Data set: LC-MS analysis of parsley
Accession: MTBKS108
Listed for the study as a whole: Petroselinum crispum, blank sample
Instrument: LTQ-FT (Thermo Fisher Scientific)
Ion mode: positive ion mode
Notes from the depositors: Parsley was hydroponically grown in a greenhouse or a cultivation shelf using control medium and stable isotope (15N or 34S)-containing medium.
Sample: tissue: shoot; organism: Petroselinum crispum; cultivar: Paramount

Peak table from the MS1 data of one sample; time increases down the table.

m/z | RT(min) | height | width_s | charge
638.212 | 12.55 | 2.9e4 | 16 | -
343.123 | 12.58 | 1.3e5 | 10 | -
885.247 | 12.58 | 1.1e5 | 16 | 1
1026.370 | 12.58 | 9.6e4 | 12 | 1
581.574 | 12.58 | 7.4e4 | 16 | -
649.996 | 12.58 | 7.0e4 | 10 | -
736.658 | 12.58 | 5.7e4 | 12 | -
690.621 | 12.58 | 4.8e4 | 12 | -
441.099 | 12.58 | 4.4e4 | 14 | -
552.495 | 12.58 | 4.0e4 | 18 | -
219.026 | 12.58 | 3.5e4 | 32 | -
849.990 | 12.58 | 3.3e4 | 18 | -
480.441 | 12.58 | 3.1e4 | 20 | -
487.165 | 12.62 | 8.4e4 | 10 | -
651.244 | 12.62 | 4.2e4 | 14 | -
225.097 | 12.62 | 2.8e4 | 23 | -
681.229 | 12.65 | 1.1e5 | 18 | 1
203.150 | 12.65 | 2.6e4 | 11 | -
353.084 | 12.69 | 1.0e5 | 8 | -
659.259 | 12.69 | 8.7e4 | 9 | 1
857.252 | 12.72 | 4.4e4 | 11 | 1
521.193 | 12.72 | 4.0e4 | 23 | -
650.005 | 12.72 | 3.7e4 | 11 | -
629.249 | 12.72 | 3.4e4 | 13 | -
736.671 | 12.72 | 3.1e4 | 17 | -
462.181 | 12.72 | 2.7e4 | 13 | -
639.233 | 12.72 | 2.7e4 | 13 | -
581.594 | 12.75 | 4.7e4 | 7 | -
650.016 | 12.75 | 4.6e4 | 7 | -
613.905 | 12.75 | 3.6e4 | 11 | -
480.450 | 12.75 | 3.1e4 | 5 | -
491.183 | 12.75 | 3.0e4 | 11 | -
315.128 | 12.77 | 7.5e4 | 15 | -
332.155 | 12.77 | 4.7e4 | 13 | -
581.582 | 12.77 | 4.4e4 | 44 | -
1189.431 | 12.81 | 4.9e4 | 15 | 1
323.074 | 12.87 | 4.8e4 | 11 | -
473.197 | 12.87 | 4.6e4 | 7 | -
665.260 | 12.87 | 4.1e4 | 11 | -
351.068 | 12.90 | 8.4e4 | 9 | -
330.139 | 12.90 | 5.6e4 | 9 | -
665.189 | 12.90 | 3.4e4 | 11 | -
302.144 | 12.90 | 3.2e4 | 11 | -
445.202 | 12.90 | 2.9e4 | 9 | -
503.208 | 12.93 | 1.3e5 | 9 | 1
693.184 | 12.93 | 5.4e4 | 9 | 1
519.178 | 12.93 | 3.9e4 | 11 | -
672.255 | 12.93 | 3.3e4 | 9 | -
315.128 | 12.93 | 2.8e4 | 7 | -
285.118 | 12.93 | 2.7e4 | 11 | -
783.215 | 12.96 | 3.6e4 | 7 | -
446.186 | 12.96 | 3.3e4 | 11 | -
441.985 | 12.96 | 2.6e4 | 30 | -
618.234 | 12.99 | 1.1e5 | 11 | 1
489.192 | 12.99 | 5.7e4 | 13 | 1
295.102 | 12.99 | 4.2e4 | 18 | -
476.197 | 12.99 | 2.8e4 | 16 | -
526.170 | 13.02 | 5.5e4 | 34 | -
649.973 | 13.02 | 5.3e4 | 16 | -
736.638 | 13.02 | 4.2e4 | 62 | -
690.599 | 13.02 | 3.6e4 | 22 | -
1047.301 | 13.02 | 3.4e4 | 30 | -
325.106 | 13.02 | 2.8e4 | 15 | -
609.223 | 13.02 | 2.8e4 | 11 | -
705.184 | 13.05 | 8.3e4 | 27 | 1
480.427 | 13.05 | 4.8e4 | 25 | -
613.867 | 13.05 | 4.6e4 | 28 | -
286.088 | 13.05 | 3.1e4 | 15 | -
581.568 | 13.08 | 7.6e4 | 25 | -
649.981 | 13.08 | 6.8e4 | 17 | -
690.608 | 13.08 | 5.2e4 | 20 | -
613.876 | 13.08 | 5.1e4 | 28 | -
687.174 | 13.08 | 4.9e4 | 17 | -
1381.169 | 13.08 | 4.8e4 | 18 | -
736.648 | 13.08 | 4.6e4 | 27 | -
307.102 | 13.08 | 4.3e4 | 19 | -
1369.471 | 13.08 | 4.2e4 | 21 | -
552.491 | 13.08 | 3.8e4 | 28 | -
1104.951 | 13.08 | 3.8e4 | 30 | -
480.491 | 13.08 | 2.9e4 | 48 | -
409.252 | 13.08 | 2.8e4 | 20 | -
1227.715 | 13.08 | 2.7e4 | 26 | -
1198.914 | 13.08 | 2.6e4 | 19 | -
363.069 | 13.11 | 1.2e5 | 15 | -
289.092 | 13.11 | 1.0e5 | 19 | -
525.121 | 13.11 | 8.2e4 | 19 | 1
1027.355 | 13.11 | 5.6e4 | 23 | -
811.270 | 13.11 | 5.3e4 | 15 | 1
523.187 | 13.11 | 5.0e4 | 25 | -
829.282 | 13.11 | 3.2e4 | 17 | -
581.585 | 13.11 | 2.7e4 | 13 | -
666.245 | 13.14 | 4.4e4 | 19 | 1
361.134 | 13.14 | 4.3e4 | 19 | -
416.176 | 13.14 | 3.9e4 | 21 | -
388.181 | 13.18 | 7.3e4 | 21 | -
847.292 | 13.18 | 4.6e4 | 25 | -
325.107 | 13.18 | 4.1e4 | 16 | -
480.418 | 13.18 | 3.8e4 | 57 | -
504.192 | 13.21 | 9.6e4 | 17 | 1
1381.148 | 13.21 | 4.6e4 | 30 | -
1026.371 | 13.21 | 3.5e4 | 25 | -
384.150 | 13.21 | 3.3e4 | 21 | -
1104.929 | 13.21 | 3.1e4 | 43 | -
1028.358 | 13.21 | 2.9e4 | 19 | -
480.413 | 13.21 | 2.8e4 | 10 | -
1198.412 | 13.21 | 2.8e4 | 19 | -
684.255 | 13.24 | 7.8e4 | 25 | 1
867.236 | 13.24 | 2.8e4 | 23 | -
145.049 | 13.24 | 2.8e4 | 16 | -
846.307 | 13.24 | 2.6e4 | 23 | -
489.192 | 13.31 | 7.2e4 | 18 | 1
736.625 | 13.31 | 3.3e4 | 12 | -
1386.497 | 13.34 | 4.1e4 | 20 | 1
476.161 | 13.34 | 2.6e4 | 19 | -
183.086 | 13.38 | 1.0e5 | 45 | -
1065.310 | 13.38 | 8.5e4 | 17 | 1
712.199 | 13.38 | 3.3e4 | 9 | 2
526.145 | 13.38 | 2.6e4 | 17 | -
581.542 | 13.41 | 4.1e4 | 13 | -
526.159 | 13.41 | 3.8e4 | 15 | -
783.215 | 13.41 | 3.5e4 | 19 | -
738.149 | 13.41 | 3.4e4 | 11 | 1
736.615 | 13.41 | 3.1e4 | 17 | -
610.218 | 13.41 | 2.8e4 | 13 | -
1206.432 | 13.41 | 2.6e4 | 34 | -
649.956 | 13.44 | 4.0e4 | 19 | -
193.070 | 13.44 | 3.8e4 | 10 | -
581.530 | 13.44 | 2.6e4 | 11 | -
343.123 | 13.47 | 7.2e4 | 7 | -
864.318 | 13.47 | 5.9e4 | 23 | 1
242.087 | 13.50 | 1.2e5 | 7 | -
849.949 | 13.50 | 3.0e4 | 32 | -
613.855 | 13.53 | 3.4e4 | 29 | -
210.097 | 13.53 | 2.7e4 | 13 | -
630.108 | 13.59 | 4.2e4 | 15 | -
210.097 | 13.59 | 2.7e4 | 8 | -
234.097 | 13.63 | 7.9e4 | 9 | 1
607.171 | 13.63 | 3.5e4 | 13 | -
338.107 | 13.63 | 3.4e4 | 13 | -
207.050 | 13.66 | 5.5e4 | 15 | -
581.575 | 13.66 | 5.3e4 | 9 | -
725.234 | 13.66 | 3.3e4 | 9 | -
581.561 | 13.69 | 5.8e4 | 29 | -
225.060 | 13.69 | 4.7e4 | 24 | -
613.866 | 13.69 | 3.8e4 | 21 | -
690.596 | 13.69 | 3.4e4 | 21 | -
624.197 | 13.69 | 2.8e4 | 11 | -
167.091 | 13.69 | 2.6e4 | 15 | -
581.554 | 13.72 | 6.5e4 | 23 | -
526.170 | 13.72 | 6.1e4 | 7 | -
649.972 | 13.72 | 5.7e4 | 19 | -
552.475 | 13.72 | 3.4e4 | 20 | -
270.118 | 13.72 | 3.0e4 | 18 | -
225.059 | 13.72 | 2.7e4 | 15 | -
255.097 | 13.72 | 2.7e4 | 9 | -
441.985 | 13.72 | 2.7e4 | 22 | -
207.050 | 13.75 | 7.6e4 | 16 | -
487.069 | 13.81 | 7.5e4 | 13 | -
361.134 | 13.81 | 3.0e4 | 7 | -
492.191 | 13.81 | 2.7e4 | 11 | -
249.036 | 13.84 | 6.6e4 | 7 | -
690.610 | 13.84 | 4.5e4 | 21 | -
270.118 | 13.87 | 3.8e4 | 15 | -
441.999 | 13.87 | 3.2e4 | 21 | -
473.090 | 13.87 | 3.2e4 | 7 | -
580.153 | 13.90 | 4.0e4 | 9 | -
885.246 | 13.90 | 3.5e4 | 9 | -
373.133 | 13.90 | 3.0e4 | 15 | -
864.317 | 13.93 | 8.1e4 | 7 | 1
459.110 | 13.93 | 7.1e4 | 7 | -
1026.370 | 13.93 | 6.1e4 | 7 | 1
685.238 | 13.93 | 5.2e4 | 7 | -
234.097 | 13.93 | 5.0e4 | 9 | -
346.170 | 13.93 | 3.8e4 | 10 | -
367.100 | 13.93 | 3.3e4 | 10 | -
355.123 | 13.93 | 2.9e4 | 7 | -
330.139 | 13.93 | 2.8e4 | 14 | -
206.102 | 13.93 | 2.7e4 | 10 | -
613.867 | 13.93 | 2.6e4 | 7 | -
641.249 | 13.96 | 1.2e5 | 7 | -
329.144 | 13.96 | 7.4e4 | 10 | -
643.147 | 13.96 | 6.3e4 | 9 | -
309.129 | 13.96 | 3.4e4 | 10 | -
658.275 | 13.96 | 3.4e4 | 10 | -
638.213 | 13.99 | 9.2e4 | 15 | -
526.188 | 13.99 | 8.7e4 | 27 | -
645.163 | 13.99 | 8.5e4 | 5 | -
736.654 | 13.99 | 7.5e4 | 29 | -
662.213 | 13.99 | 7.1e4 | 8 | -
635.215 | 13.99 | 4.9e4 | 6 | -
137.081 | 13.99 | 3.6e4 | 9 | -
354.139 | 14.01 | 1.2e5 | 8 | -
342.176 | 14.01 | 1.1e5 | 6 | -
340.160 | 14.01 | 9.7e4 | 6 | -
649.995 | 14.01 | 9.7e4 | 25 | -
581.578 | 14.01 | 9.3e4 | 25 | -
348.070 | 14.01 | 9.0e4 | 9 | -
637.218 | 14.01 | 7.7e4 | 8 | -
613.888 | 14.01 | 6.7e4 | 25 | -
621.187 | 14.01 | 6.5e4 | 9 | -
722.271 | 14.01 | 6.4e4 | 9 | -
622.255 | 14.01 | 5.8e4 | 8 | -
567.249 | 14.01 | 5.7e4 | 7 | -
736.681 | 14.01 | 5.6e4 | 14 | -
242.123 | 14.01 | 4.9e4 | 17 | -
284.097 | 14.01 | 4.6e4 | 4 | -
812.258 | 14.01 | 4.5e4 | 9 | -
442.003 | 14.01 | 4.5e4 | 17 | -
475.165 | 14.01 | 3.9e4 | 7 | -
650.007 | 14.04 | 1.3e5 | 7 | -
614.741 | 14.04 | 1.2e5 | 15 | -
561.196 | 14.04 | 1.1e5 | 16 | -
613.898 | 14.04 | 1.1e5 | 9 | -
380.166 | 14.04 | 1.1e5 | 6 | -
750.205 | 14.04 | 1.1e5 | 15 | -
480.445 | 14.04 | 1.0e5 | 7 | -
1381.213 | 14.04 | 1.0e5 | 13 | -
748.644 | 14.04 | 1.0e5 | 13 | -
560.322 | 14.04 | 9.9e4 | 15 | -
914.289 | 14.04 | 9.7e4 | 7 | -
612.647 | 14.04 | 9.7e4 | 15 | -
967.421 | 14.04 | 9.5e4 | 16 | -
690.630 | 14.04 | 9.2e4 | 13 | -
1104.986 | 14.04 | 8.7e4 | 13 | -
563.835 | 14.04 | 8.6e4 | 16 | -
482.107 | 14.04 | 8.4e4 | 7 | -
928.269 | 14.04 | 8.3e4 | 7 | -
1124.115 | 14.04 | 8.2e4 | 20 | -
552.503 | 14.04 | 8.1e4 | 6 | -
340.123 | 14.04 | 7.5e4 | 4 | -
841.127 | 14.04 | 7.3e4 | 15 | -
324.128 | 14.04 | 7.3e4 | 4 | -
850.000 | 14.04 | 7.2e4 | 9 | -
300.165 | 14.04 | 7.2e4 | 9 | -
442.009 | 14.04 | 6.9e4 | 9 | -
520.715 | 14.04 | 6.5e4 | 18 | -
519.212 | 14.04 | 6.3e4 | 15 | 2
675.751 | 14.04 | 6.3e4 | 15 | -
483.072 | 14.04 | 6.3e4 | 15 | -
384.186 | 14.04 | 6.3e4 | 6 | -
677.022 | 14.04 | 6.3e4 | 22 | -
517.346 | 14.04 | 6.2e4 | 13 | -
520.464 | 14.04 | 6.0e4 | 15 | 2
562.073 | 14.04 | 6.0e4 | 15 | -
426.196 | 14.04 | 5.9e4 | 7 | -
482.101 | 14.04 | 5.9e4 | 15 | -
518.464 | 14.04 | 5.6e4 | 15 | 2
520.339 | 14.04 | 5.5e4 | 16 | -
1125.874 | 14.04 | 5.5e4 | 22 | -
480.492 | 14.04 | 5.3e4 | 17 | -
1348.921 | 14.04 | 5.3e4 | 13 | -
1227.753 | 14.04 | 5.3e4 | 13 | -
1343.885 | 14.04 | 5.2e4 | 15 | -
1354.000 | 14.04 | 5.2e4 | 18 | -
610.568 | 14.04 | 5.1e4 | 17 | -
409.264 | 14.04 | 5.1e4 | 20 | -
560.759 | 14.04 | 5.0e4 | 15 | -
1004.537 | 14.04 | 5.0e4 | 13 | -
581.601 | 14.04 | 4.9e4 | 13 | -
615.793 | 14.04 | 4.9e4 | 18 | -
381.043 | 14.04 | 4.7e4 | 6 | -
444.207 | 14.04 | 4.6e4 | 6 | -
479.851 | 14.04 | 4.6e4 | 17 | -
920.830 | 14.04 | 4.3e4 | 9 | -
517.966 | 14.04 | 4.2e4 | 16 | -
356.459 | 14.04 | 4.2e4 | 15 | -
480.454 | 14.04 | 4.2e4 | 13 | -
177.039 | 14.04 | 4.2e4 | 9 | -
310.112 | 14.04 | 4.2e4 | 6 | -
671.965 | 14.04 | 4.1e4 | 18 | -
546.202 | 14.04 | 4.0e4 | 6 | -
611.606 | 14.04 | 3.9e4 | 15 | -
358.171 | 14.04 | 3.9e4 | 7 | -
966.122 | 14.04 | 3.9e4 | 18 | -
518.339 | 14.04 | 3.8e4 | 13 | -
450.505 | 14.04 | 3.8e4 | 15 | -
542.171 | 14.04 | 3.8e4 | 11 | -
751.773 | 14.04 | 3.8e4 | 18 | -
562.513 | 14.04 | 3.7e4 | 25 | -
519.587 | 14.04 | 3.5e4 | 15 | -
517.469 | 14.04 | 3.3e4 | 25 | -
483.722 | 14.04 | 3.3e4 | 22 | -
334.855 | 14.04 | 3.3e4 | 13 | -
480.706 | 14.04 | 3.2e4 | 15 | -
750.988 | 14.04 | 3.1e4 | 15 | -
516.231 | 14.04 | 2.9e4 | 36 | -
561.634 | 14.04 | 2.9e4 | 15 | -
621.221 | 14.04 | 2.7e4 | 7 | -
394.648 | 14.04 | 2.7e4 | 17 | -
964.827 | 14.06 | 1.3e5 | 15 | -
562.953 | 14.06 | 1.3e5 | 16 | -
338.144 | 14.06 | 1.2e5 | 6 | -
570.171 | 14.06 | 1.2e5 | 6 | -
959.680 | 14.06 | 1.1e5 | 15 | -
517.718 | 14.06 | 1.1e5 | 16 | -
574.154 | 14.06 | 1.1e5 | 6 | -
581.567 | 14.06 | 1.0e5 | 25 | -
526.181 | 14.06 | 9.7e4 | 29 | -
1120.613 | 14.06 | 9.0e4 | 18 | -
747.090 | 14.06 | 8.9e4 | 15 | -
1381.185 | 14.06 | 8.5e4 | 25 | -
398.202 | 14.06 | 8.2e4 | 7 | -
1127.638 | 14.06 | 8.1e4 | 17 | -
613.876 | 14.06 | 7.9e4 | 13 | -
673.222 | 14.06 | 7.8e4 | 20 | -
310.149 | 14.06 | 7.5e4 | 7 | -
480.431 | 14.06 | 7.4e4 | 29 | -
1122.362 | 14.06 | 7.3e4 | 20 | -
690.617 | 14.06 | 7.2e4 | 20 | -
560.181 | 14.06 | 7.1e4 | 6 | 1
613.158 | 14.06 | 6.9e4 | 7 | -
849.982 | 14.06 | 6.6e4 | 31 | -
674.484 | 14.06 | 6.3e4 | 18 | -
846.072 | 14.06 | 5.9e4 | 15 | 1
552.511 | 14.06 | 5.8e4 | 15 | -
952.268 | 14.06 | 5.6e4 | 6 | -
339.092 | 14.06 | 5.2e4 | 11 | -
481.134 | 14.06 | 5.2e4 | 13 | -
839.165 | 14.06 | 5.2e4 | 17 | -
552.495 | 14.06 | 5.1e4 | 35 | -
518.838 | 14.06 | 4.9e4 | 15 | -
516.974 | 14.06 | 4.7e4 | 13 | -
1227.727 | 14.06 | 4.7e4 | 25 | -
400.217 | 14.06 | 4.5e4 | 7 | -
920.810 | 14.06 | 4.5e4 | 27 | -
441.994 | 14.06 | 4.5e4 | 13 | -
307.083 | 14.06 | 4.3e4 | 9 | -
789.274 | 14.06 | 4.1e4 | 23 | -
630.180 | 14.06 | 4.0e4 | 7 | -
481.779 | 14.06 | 3.8e4 | 16 | -
409.255 | 14.06 | 3.7e4 | 11 | -
242.123 | 14.06 | 3.7e4 | 13 | -
481.994 | 14.06 | 3.6e4 | 15 | -
502.264 | 14.06 | 3.5e4 | 15 | -
502.276 | 14.06 | 3.5e4 | 20 | -
518.091 | 14.06 | 3.4e4 | 20 | 2
381.033 | 14.06 | 3.3e4 | 29 | -
252.107 | 14.06 | 3.1e4 | 16 | -
431.175 | 14.06 | 3.0e4 | 15 | -
177.039 | 14.06 | 2.8e4 | 9 | -
840.144 | 14.06 | 2.8e4 | 38 | -
518.713 | 14.06 | 2.7e4 | 27 | -
356.452 | 14.06 | 2.6e4 | 20 | -
356.191 | 14.09 | 1.1e5 | 9 | -
356.155 | 14.09 | 9.2e4 | 12 | -
320.091 | 14.09 | 5.5e4 | 7 | -
314.144 | 14.09 | 4.2e4 | 13 | -
252.108 | 14.09 | 3.8e4 | 6 | -
256.129 | 14.09 | 3.8e4 | 5 | -
368.155 | 14.09 | 2.8e4 | 20 | -
526.218 | 14.09 | 2.7e4 | 11 | -
460.202 | 14.11 | 1.1e5 | 17 | -
650.206 | 14.11 | 9.0e4 | 10 | -
649.986 | 14.11 | 7.7e4 | 17 | -
480.425 | 14.11 | 4.1e4 | 19 | -
1004.517 | 14.11 | 3.8e4 | 27 | -
552.486 | 14.11 | 3.7e4 | 42 | -
305.027 | 14.11 | 2.8e4 | 15 | -
377.047 | 14.11 | 2.7e4 | 15 | -
1104.962 | 14.14 | 6.9e4 | 27 | -
356.118 | 14.14 | 5.2e4 | 18 | -
335.073 | 14.14 | 4.7e4 | 13 | -
284.097 | 14.14 | 4.2e4 | 10 | -
286.149 | 14.14 | 4.0e4 | 11 | -
307.079 | 14.14 | 2.9e4 | 14 | -
271.060 | 14.17 | 4.4e4 | 32 | -
736.645 | 14.23 | 2.9e4 | 14 | -
263.016 | 14.27 | 2.9e4 | 17 | -
229.155 | 14.33 | 2.6e4 | 19 | -
183.086 | 14.36 | 7.2e4 | 53 | -
322.113 | 14.36 | 7.2e4 | 25 | -
344.091 | 14.39 | 3.2e4 | 23 | -
526.204 | 14.52 | 4.3e4 | 10 | -
690.635 | 14.52 | 2.6e4 | 21 | -
447.017 | 14.56 | 6.6e4 | 22 | 1
526.214 | 14.56 | 3.3e4 | 12 | -
354.085 | 14.62 | 4.0e4 | 10 | -
354.085 | 14.72 | 4.3e4 | 13 | -
581.578 | 14.72 | 3.8e4 | 13 | -
480.436 | 14.72 | 2.6e4 | 8 | -
237.060 | 14.75 | 4.6e4 | 9 | -
183.086 | 14.78 | 6.0e4 | 57 | -
526.204 | 14.81 | 2.9e4 | 20 | -
650.001 | 14.84 | 3.3e4 | 21 | -
355.153 | 14.88 | 3.6e4 | 21 | -
374.111 | 14.91 | 2.8e4 | 22 | -
492.174 | 14.94 | 5.4e4 | 21 | 1
361.153 | 14.94 | 4.3e4 | 23 | -
702.265 | 15.01 | 4.7e4 | 66 | -
723.194 | 15.01 | 3.6e4 | 43 | 1
526.198 | 15.04 | 3.3e4 | 45 | -
242.087 | 15.04 | 3.0e4 | 22 | -
526.209 | 15.11 | 3.2e4 | 14 | -
263.016 | 15.14 | 3.2e4 | 35 | -
581.604 | 15.21 | 3.2e4 | 16 | -
230.989 | 15.21 | 2.8e4 | 14 | -
589.069 | 15.31 | 4.3e4 | 45 | -
581.614 | 15.31 | 3.5e4 | 18 | -
526.223 | 15.31 | 3.3e4 | 20 | -
573.106 | 15.34 | 4.7e4 | 45 | 1
